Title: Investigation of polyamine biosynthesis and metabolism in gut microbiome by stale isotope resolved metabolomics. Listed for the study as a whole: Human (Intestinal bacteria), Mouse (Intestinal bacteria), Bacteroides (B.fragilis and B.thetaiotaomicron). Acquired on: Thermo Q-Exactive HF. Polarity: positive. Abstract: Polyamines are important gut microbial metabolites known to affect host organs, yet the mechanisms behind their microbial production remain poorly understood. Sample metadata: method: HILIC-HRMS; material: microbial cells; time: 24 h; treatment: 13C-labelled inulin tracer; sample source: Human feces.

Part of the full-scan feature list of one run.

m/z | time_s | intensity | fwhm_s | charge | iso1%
152.0737 | 376 | 1.2e6 | 2 | - | -
133.0858 | 377 | 1.0e6 | 5 | - | -
227.6545 | 377 | 2.7e5 | 15 | 2 | 32
118.0820 | 377 | 2.4e5 | 3 | - | -
280.1041 | 377 | 2.2e5 | 27 | - | -
454.3020 | 377 | 1.7e5 | 12 | - | -
322.1869 | 377 | 1.6e5 | 12 | - | -
148.0966 | 377 | 1.5e6 | 13 | 1 | 6
148.0426 | 377 | 9.8e5 | 5 | - | -
199.0713 | 377 | 2.5e5 | 12 | - | -
132.0564 | 377 | 2.5e5 | 2 | - | -
118.0821 | 378 | 2.0e5 | 3 | - | -
354.1792 | 380 | 1.8e5 | 9 | - | -
118.0515 | 380 | 1.3e5 | 3 | - | -
152.0737 | 381 | 1.3e6 | 12 | - | -
118.1227 | 381 | 2.9e5 | 20 | - | -
204.0978 | 381 | 2.1e5 | 24 | - | -
73.0654 | 381 | 1.9e6 | 2 | - | -
162.1123 | 381 | 1.4e6 | 17 | 1 | 8
60.0452 | 381 | 8.4e5 | 16 | - | -
200.1756 | 381 | 6.7e5 | 10 | 1 | 18
79.0218 | 381 | 6.2e5 | 4 | - | -
170.0923 | 381 | 5.0e5 | 15 | 1 | 11
150.0582 | 381 | 4.0e5 | 6 | - | -
118.0819 | 381 | 3.4e5 | 3 | - | -
118.1201 | 381 | 2.1e5 | 12 | - | -
112.0871 | 381 | 2.0e5 | 2 | - | -
104.0709 | 383 | 1.8e6 | 7 | - | -
103.1314 | 383 | 8.6e5 | 1 | - | -
202.1823 | 383 | 6.6e5 | 10 | 1 | 14
118.0827 | 383 | 3.1e5 | 3 | - | -
136.0617 | 383 | 2.3e5 | 2 | - | -
243.1575 | 383 | 4.3e5 | 16 | - | -
204.1890 | 383 | 2.2e5 | 9 | - | -
132.0564 | 383 | 2.1e5 | 7 | - | -
119.0898 | 384 | 2.0e6 | 2 | - | -
118.0822 | 384 | 3.2e5 | 7 | - | -
80.0500 | 384 | 1.6e6 | 2 | - | -
103.1313 | 385 | 7.5e5 | 2 | - | -
132.1018 | 385 | 5.4e5 | 2 | - | -
73.0654 | 386 | 1.7e6 | 2 | - | -
485.3077 | 386 | 7.6e5 | 17 | 1 | 22
359.2395 | 386 | 3.7e5 | 14 | - | -
80.0500 | 386 | 2.1e6 | 3 | - | -
103.1314 | 387 | 1.0e6 | 3 | - | -
122.0997 | 387 | 1.6e5 | 20 | - | -
139.1116 | 387 | 8.3e5 | 2 | - | -
120.0905 | 387 | 3.0e5 | 16 | - | -
175.1076 | 387 | 2.8e5 | 19 | - | -
133.1335 | 387 | 1.8e5 | 10 | - | -
118.0920 | 387 | 1.4e5 | 16 | - | -
279.1006 | 387 | 1.4e6 | 34 | - | -
194.0845 | 387 | 8.8e5 | 50 | - | -
70.0658 | 387 | 5.1e5 | 11 | - | -
361.2442 | 387 | 2.8e5 | 17 | 1 | 27
132.0565 | 387 | 2.2e5 | 3 | - | -
356.2174 | 387 | 1.6e5 | 18 | - | -
136.0214 | 388 | 2.0e6 | 23 | - | -
260.1965 | 388 | 9.5e5 | 21 | 1 | 14
118.0823 | 388 | 3.9e5 | 4 | - | -
84.0449 | 388 | 2.5e5 | 2 | - | -
118.0525 | 388 | 1.7e5 | 12 | - | -
152.0737 | 389 | 7.0e5 | 1 | - | -
112.0508 | 390 | 2.0e6 | 9 | 1 | 5
80.0501 | 390 | 2.0e6 | 4 | - | -
487.1778 | 390 | 4.4e5 | 7 | 1 | 28
249.1092 | 390 | 3.0e5 | 10 | 1 | 16
630.3237 | 390 | 1.5e5 | 11 | 1 | 41
430.2442 | 390 | 1.5e5 | 13 | - | -
266.0744 | 390 | 2.0e5 | 12 | - | -
103.1314 | 391 | 7.5e5 | 2 | - | -
70.0658 | 391 | 4.0e5 | 2 | - | -
119.0897 | 392 | 1.9e6 | 2 | - | -
80.0501 | 392 | 1.9e6 | 2 | - | -
118.0822 | 392 | 2.8e5 | 5 | - | -
103.1313 | 393 | 9.8e5 | 2 | - | -
118.1227 | 393 | 1.6e5 | 2 | - | -
118.0824 | 394 | 2.4e5 | 5 | - | -
118.1226 | 394 | 1.6e5 | 2 | - | -
73.0655 | 395 | 1.6e6 | 3 | - | -
74.0971 | 395 | 1.3e6 | 9 | - | -
130.0498 | 395 | 1.9e6 | 1 | - | -
182.0923 | 395 | 1.9e5 | 18 | - | -
132.0564 | 395 | 1.8e5 | 5 | - | -
389.2501 | 396 | 3.7e5 | 32 | - | -
133.0858 | 396 | 1.0e6 | 4 | - | -
213.0982 | 396 | 8.8e5 | 58 | - | -
139.1116 | 396 | 7.3e5 | 4 | - | -
146.0269 | 396 | 2.4e5 | 22 | - | -
118.1227 | 396 | 2.2e5 | 12 | - | -
112.0508 | 397 | 7.2e5 | 3 | - | -
133.0859 | 399 | 1.1e6 | 3 | - | -
60.0452 | 399 | 7.6e5 | 16 | - | -
117.0741 | 401 | 1.3e6 | 6 | - | -
345.2240 | 401 | 7.8e5 | 17 | 1 | 19
288.2027 | 401 | 5.9e5 | 20 | 1 | 15
116.0663 | 401 | 1.9e5 | 5 | - | -
132.0565 | 401 | 1.7e5 | 4 | - | -
132.0929 | 401 | 1.5e5 | 13 | - | -
186.1600 | 401 | 1.4e5 | 12 | - | -
